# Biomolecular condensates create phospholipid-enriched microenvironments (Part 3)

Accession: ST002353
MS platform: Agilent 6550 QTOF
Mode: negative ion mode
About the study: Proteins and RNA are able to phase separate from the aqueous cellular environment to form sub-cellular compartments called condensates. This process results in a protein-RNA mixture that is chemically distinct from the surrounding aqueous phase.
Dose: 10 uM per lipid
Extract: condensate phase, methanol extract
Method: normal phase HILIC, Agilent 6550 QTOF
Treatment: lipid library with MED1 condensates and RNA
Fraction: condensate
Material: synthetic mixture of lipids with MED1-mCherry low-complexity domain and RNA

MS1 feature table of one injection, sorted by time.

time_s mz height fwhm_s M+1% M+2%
522 204.064 1.9e4 10 - -
522 418.030 8.9e3 7 - -
522 675.949 7.7e3 11 - -
522 275.089 1.4e4 12 - -
522 710.426 8.2e3 19 - -
522 160.070 5.5e3 5 - -
524 1062.685 1.3e4 9 115 -
524 1373.905 8.3e3 8 - -
524 1374.405 6.6e3 5 - -
524 147.030 2.0e4 8 - -
524 883.503 1.5e4 10 44 -
524 130.052 5.8e3 8 - -
526 189.077 1.2e4 8 - -
528 224.060 1.6e4 9 - -
528 134.042 1.0e4 9 - -
528 685.432 5.5e3 4 - -
529 188.058 9.9e3 10 - -
530 159.067 2.7e4 32 - -
530 655.420 1.8e4 26 - -
530 734.421 1.4e4 10 - -
530 773.586 7.6e3 7 - -
530 160.065 6.8e3 6 - -
530 393.267 5.8e3 4 - -
531 201.077 2.8e4 11 - -
531 226.981 1.4e4 8 - -
531 395.243 1.0e4 35 - -
532 684.429 2.4e4 12 - -
532 265.072 1.4e4 13 - -
532 325.170 9.8e3 13 - -
532 406.161 6.2e3 6 - -
534 656.408 2.7e4 27 43 39
534 161.045 1.9e4 7 - -
534 173.048 1.7e4 10 - -
534 156.029 1.2e4 11 - -
534 175.065 9.5e3 8 - -
535 606.413 2.9e4 25 37 -
535 753.467 2.5e4 20 42 -
535 187.065 2.1e4 17 - -
535 258.038 1.3e4 7 - -
535 757.398 1.0e4 12 - -
536 666.434 4.3e4 26 39 -
536 784.417 1.7e4 10 - -
536 691.397 1.6e4 10 46 -
536 663.434 1.0e4 22 - -
537 174.088 1.7e4 22 - -
537 175.044 7.4e3 7 - -
538 304.115 3.4e4 25 - -
538 205.160 1.9e4 15 - -
538 367.212 1.8e4 9 - -
538 1077.193 1.4e4 9 128 -
538 1419.870 1.0e4 4 - -
538 181.087 8.8e3 7 - -
538 369.192 7.7e3 5 - -
538 368.210 6.9e3 4 - -
539 171.139 4.1e4 29 - -
539 211.134 3.5e4 29 - -
539 275.165 2.7e4 26 - -
539 227.040 2.7e4 27 - -
539 1108.150 1.9e4 8 98 -
539 129.092 1.9e4 24 - -
539 225.146 1.7e4 10 - -
539 250.146 1.6e4 21 - -
539 308.188 1.5e4 62 - -
539 334.093 1.2e4 9 - -
539 195.066 1.0e4 8 - -
539 418.030 9.9e3 18 - -
539 237.147 9.4e3 6 - -
539 751.970 9.3e3 6 - -
539 215.128 8.9e3 6 - -
539 739.485 7.8e3 5 - -
539 206.157 7.0e3 5 - -
540 251.129 5.0e4 29 19 -
540 241.217 5.0e4 28 20 -
540 199.170 4.6e4 30 - -
540 157.123 4.1e4 29 - -
540 118.051 3.8e4 10 - -
540 797.432 3.6e4 9 84 -
540 171.102 3.2e4 13 - -
540 269.139 3.0e4 23 - -
540 143.108 2.9e4 27 - -
540 185.155 2.5e4 22 - -
540 236.141 2.5e4 25 - -
540 153.056 2.3e4 23 - -
540 101.061 2.1e4 22 - -
540 227.129 2.0e4 20 - -
540 365.236 1.9e4 20 - -
540 247.170 1.8e4 42 - -
540 219.101 1.8e4 21 - -
540 762.452 1.7e4 13 - -
540 195.139 1.7e4 19 - -
540 143.073 1.6e4 20 - -
540 277.144 1.4e4 5 - -
540 279.195 1.4e4 20 - -
540 213.150 1.3e4 21 - -
540 337.204 1.3e4 17 - -
540 265.108 1.2e4 17 - -
540 281.248 1.2e4 21 - -
540 311.295 1.2e4 19 - -
540 201.113 1.1e4 8 - -
540 197.154 1.0e4 16 - -
540 980.018 9.8e3 51 - -
540 267.233 9.4e3 17 - -
540 265.179 8.9e3 7 - -
540 912.520 8.7e3 8 - -
540 196.034 8.4e3 4 - -
540 327.180 7.6e3 4 - -
540 179.072 7.3e3 6 - -
541 379.251 5.3e4 25 28 -
541 351.220 4.8e4 24 - -
541 352.215 4.1e4 38 - -
541 766.477 3.9e4 10 77 -
541 207.139 3.8e4 26 - -
541 186.974 3.3e4 24 - -
541 177.041 2.8e4 10 - -
541 213.186 2.8e4 25 - -
541 253.144 2.8e4 24 - -
541 129.056 2.7e4 23 - -
541 44.997 2.6e4 24 - -
541 488.712 2.4e4 9 44 -
541 297.279 2.3e4 24 - -
541 307.191 2.3e4 26 - -
541 419.173 2.1e4 20 - -
541 199.134 1.7e4 20 - -
541 307.154 1.7e4 20 - -
541 182.992 1.7e4 5 - -
541 231.175 1.6e4 20 - -
541 295.157 1.6e4 20 - -
541 157.087 1.5e4 16 - -
541 227.165 1.4e4 9 - -
541 121.030 1.3e4 19 - -
541 393.267 1.3e4 18 - -
541 209.154 1.2e4 9 - -
541 325.310 1.1e4 20 - -
541 103.004 1.1e4 16 - -
541 260.113 1.0e4 5 - -
541 202.073 1.0e4 5 - -
541 236.104 1.0e4 17 - -
541 61.018 9.5e3 26 - -
541 281.067 9.1e3 15 - -
541 229.144 8.0e3 6 - -
541 267.125 7.9e3 4 - -
541 167.019 7.7e3 4 - -
541 257.174 6.9e3 4 - -
541 339.326 6.6e3 4 - -
542 486.713 5.1e4 10 53 -
542 487.713 3.7e4 9 58 -
542 94.994 3.5e4 22 - -
542 188.982 3.3e4 27 - -
542 854.361 3.0e4 18 55 30
542 230.068 2.7e4 9 - -
542 229.044 2.6e4 9 - -
542 345.147 2.2e4 10 - -
542 157.001 1.7e4 12 - -
542 538.234 1.5e4 14 - -
542 974.432 1.4e4 10 52 68
542 367.012 1.4e4 19 - -
542 854.409 1.4e4 9 - -
542 406.161 1.2e4 17 - -
542 210.932 1.1e4 4 - -
542 222.951 1.1e4 5 - -
542 409.000 9.6e3 7 - -
542 297.244 8.9e3 9 - -
542 343.139 8.3e3 5 - -
542 127.002 8.2e3 15 - -
543 162.983 3.2e4 22 - -
543 932.338 2.5e4 17 54 35
543 264.073 2.5e4 23 - -
543 313.129 2.2e4 7 - -
543 215.059 2.0e4 8 - -
543 130.993 2.0e4 21 - -
543 914.379 1.8e4 17 51 -
543 353.209 1.3e4 29 - -
543 259.006 1.3e4 17 - -
543 180.991 1.1e4 18 - -
543 142.996 1.1e4 16 - -
543 1416.371 9.1e3 4 114 -
543 246.099 8.8e3 4 - -
543 477.737 8.5e3 7 - -
543 307.114 8.3e3 7 - -
544 1105.153 2.5e4 8 132 -
544 118.993 2.3e4 22 - -
544 244.988 2.0e4 25 - -
544 359.005 1.4e4 13 - -
544 176.998 1.3e4 17 - -
544 238.984 1.3e4 14 - -
544 136.994 1.2e4 19 - -
544 112.938 1.2e4 13 - -
544 210.007 1.1e4 15 - -
544 92.996 1.0e4 17 - -
544 166.016 9.8e3 11 - -
544 113.926 8.7e3 7 - -
544 212.979 8.5e3 14 - -
544 189.076 7.8e3 6 - -
544 287.011 7.4e3 9 - -
544 427.005 7.0e3 7 - -
545 144.992 5.1e4 23 - -
545 68.996 5.0e4 24 - -
545 220.989 2.0e4 19 - -
545 226.994 1.8e4 17 - -
545 322.032 1.6e4 15 - -
545 187.070 1.5e4 11 - -
545 339.195 1.4e4 11 - -
545 326.993 1.4e4 20 - -
545 245.102 1.3e4 8 - -
545 231.085 1.2e4 13 - -
545 358.016 1.1e4 13 - -
545 282.029 1.0e4 14 - -
545 236.999 9.7e3 12 - -
545 1193.135 9.1e3 6 - -
545 170.012 8.8e3 15 - -
545 261.024 7.3e3 7 - -
546 234.005 4.1e4 22 - -
546 990.420 2.5e4 9 51 50
546 275.050 2.4e4 15 - -
546 168.991 2.1e4 22 - -
546 881.417 1.9e4 10 107 -
546 708.084 1.4e4 15 - -
546 327.032 1.3e4 18 - -
546 418.075 1.2e4 9 - -
546 131.945 1.2e4 16 - -
546 456.043 1.1e4 6 - -
546 275.114 1.1e4 6 - -
546 207.007 1.1e4 16 - -
546 377.001 9.6e3 9 - -
546 401.024 9.6e3 14 - -
546 409.006 9.5e3 12 - -
546 405.015 9.0e3 11 - -
546 269.002 8.7e3 12 - -
546 329.018 7.5e3 14 - -
546 289.252 7.3e3 6 - -
547 570.699 3.4e4 11 63 -
547 351.999 3.4e4 19 - -
547 271.118 2.3e4 11 - -
547 309.002 1.5e4 15 - -
547 205.031 1.5e4 9 - -
547 231.002 1.1e4 16 - -
547 362.014 1.1e4 8 - -
547 376.027 9.6e3 13 - -
547 261.070 9.4e3 5 - -
547 473.012 8.2e3 13 - -
547 491.012 7.4e3 8 - -
547 378.018 6.9e3 7 - -
548 350.998 5.2e4 11 - -
548 173.997 5.1e4 12 18 -
548 351.048 2.8e4 13 - -
548 340.041 2.4e4 16 - -
548 266.931 1.6e4 10 - -
548 695.016 1.6e4 8 - -
548 697.013 1.5e4 8 - -
548 361.999 1.2e4 10 - -
548 302.012 1.0e4 13 - -
548 639.079 1.0e4 6 - -
548 362.033 1.0e4 8 - -
548 467.015 1.0e4 16 - -
548 217.075 9.9e3 11 - -
548 449.020 9.7e3 12 - -
548 370.057 9.5e3 8 - -
548 423.013 9.0e3 17 - -
548 339.015 8.9e3 12 - -
548 158.940 8.4e3 14 - -
548 437.013 7.8e3 9 - -
548 411.014 7.2e3 12 - -
549 417.072 4.9e4 20 - -
549 368.991 3.9e4 10 - -
549 161.021 3.1e4 21 - -
549 369.060 2.3e4 13 - -
549 185.057 2.3e4 12 - -
549 288.890 2.2e4 11 - -
549 557.103 2.2e4 8 - -
549 170.991 2.0e4 22 - -
549 370.990 1.9e4 8 - -
549 317.033 1.6e4 10 - -
549 281.103 1.5e4 21 - -
549 267.014 1.5e4 17 - -
549 361.030 1.5e4 11 - -
549 254.911 1.5e4 10 - -
549 435.081 1.4e4 15 - -
549 196.905 1.4e4 11 - -
549 97.960 1.3e4 8 - -
549 253.914 1.3e4 9 - -
549 616.059 1.2e4 17 - -
549 1164.385 1.1e4 9 - -
549 146.988 1.0e4 17 - -
549 358.054 9.7e3 11 - -
549 283.016 8.7e3 10 - -
549 296.922 8.6e3 5 - -
549 346.015 8.5e3 13 - -
549 135.971 8.5e3 16 - -
549 259.083 8.0e3 5 - -
549 297.012 7.6e3 8 - -
549 328.024 7.6e3 10 - -
549 443.016 7.6e3 6 - -
549 265.009 7.6e3 8 - -
549 236.003 6.9e3 6 - -
549 416.024 6.9e3 7 - -
549 451.015 6.7e3 7 - -
550 252.015 4.8e4 17 - -
550 247.057 3.2e4 12 - -
550 215.014 2.8e4 12 30 -
550 195.906 2.6e4 13 - -
550 176.907 2.5e4 13 - -
550 253.002 2.4e4 17 - -
550 454.002 1.9e4 14 - -
550 234.994 1.8e4 22 - -
550 324.024 1.4e4 13 - -
550 258.098 1.3e4 8 - -
550 337.036 1.1e4 10 - -
550 393.016 9.5e3 11 - -
550 374.896 8.6e3 6 - -
550 297.159 8.6e3 10 - -
550 289.009 8.5e3 15 - -
550 363.016 8.0e3 11 - -
550 469.019 7.9e3 10 - -
551 190.035 5.6e4 21 - -
551 175.025 5.1e4 6 - -
551 326.030 4.8e4 20 - -
551 323.022 4.3e4 13 34 -
551 193.017 4.2e4 8 - -
551 270.925 3.2e4 11 - -
551 288.950 2.6e4 14 - -
551 342.013 2.5e4 15 - -
551 542.951 2.0e4 10 - -
551 265.145 1.7e4 22 - -
551 249.976 1.6e4 21 - -
551 333.031 1.6e4 12 - -
551 294.944 1.4e4 14 - -
551 192.991 1.4e4 18 - -
551 254.884 1.3e4 10 - -
551 120.997 1.3e4 7 - -
551 338.012 1.2e4 13 - -
551 192.911 1.1e4 10 - -
551 377.006 1.1e4 12 - -
551 202.946 1.1e4 11 - -
551 392.017 1.1e4 9 - -
551 356.037 1.1e4 16 - -
551 544.949 1.0e4 6 - -
551 455.012 9.5e3 15 - -
551 140.988 9.4e3 12 - -
551 441.009 9.0e3 17 - -
551 224.023 8.6e3 11 - -
551 209.904 8.4e3 8 - -
551 431.018 8.4e3 9 - -
551 399.016 8.1e3 15 - -
551 298.026 7.9e3 10 - -
552 241.109 5.1e4 27 - -
552 625.283 4.9e4 12 29 -
552 336.049 4.6e4 15 - -
552 344.039 4.2e4 17 - -
552 325.179 2.7e4 20 - -
552 247.093 2.5e4 22 - -
552 173.958 2.1e4 21 - -
552 260.089 2.0e4 9 - -
552 419.035 1.6e4 9 - -
552 441.670 1.3e4 5 - -
552 299.967 1.3e4 10 - -
552 225.012 1.3e4 16 - -
552 334.019 1.2e4 14 - -
552 370.013 1.2e4 8 - -
552 321.002 9.8e3 9 - -
552 349.919 9.3e3 7 - -
552 314.925 8.6e3 4 - -
552 487.022 8.1e3 12 - -
552 420.028 7.4e3 9 - -
552 461.015 7.0e3 10 - -
553 272.088 5.1e4 24 - -
553 370.868 4.9e4 10 29 22
553 405.158 4.8e4 22 - -
553 293.891 4.4e4 16 - -
553 116.035 4.0e4 10 - -
553 294.890 3.6e4 16 - -
553 350.914 3.2e4 9 - -
553 387.024 3.1e4 18 - -
553 160.025 2.8e4 20 - -
553 287.088 2.4e4 18 - -
553 145.041 2.4e4 7 - -
553 258.921 2.1e4 10 - -
553 335.901 1.6e4 8 - -
553 276.995 1.6e4 21 - -
553 199.098 1.6e4 19 - -
553 270.991 1.3e4 8 - -
553 201.050 1.3e4 7 - -
553 266.028 1.2e4 12 - -
553 352.858 1.2e4 5 - -
553 206.018 1.1e4 17 - -
553 269.005 1.0e4 11 - -
553 182.016 8.1e3 15 - -
553 473.019 7.7e3 9 - -
554 208.935 4.0e4 6 - -
554 483.135 3.9e4 7 - -
554 94.981 2.9e4 25 - -
554 139.016 2.8e4 7 - -
554 331.026 2.7e4 4 - -
554 311.173 2.6e4 19 - -
554 345.041 1.9e4 13 - -
554 247.940 1.9e4 16 - -
554 294.976 1.8e4 4 - -
554 306.963 1.5e4 16 - -
554 430.835 1.4e4 5 - -
554 497.154 1.2e4 8 - -
554 218.991 1.2e4 18 - -
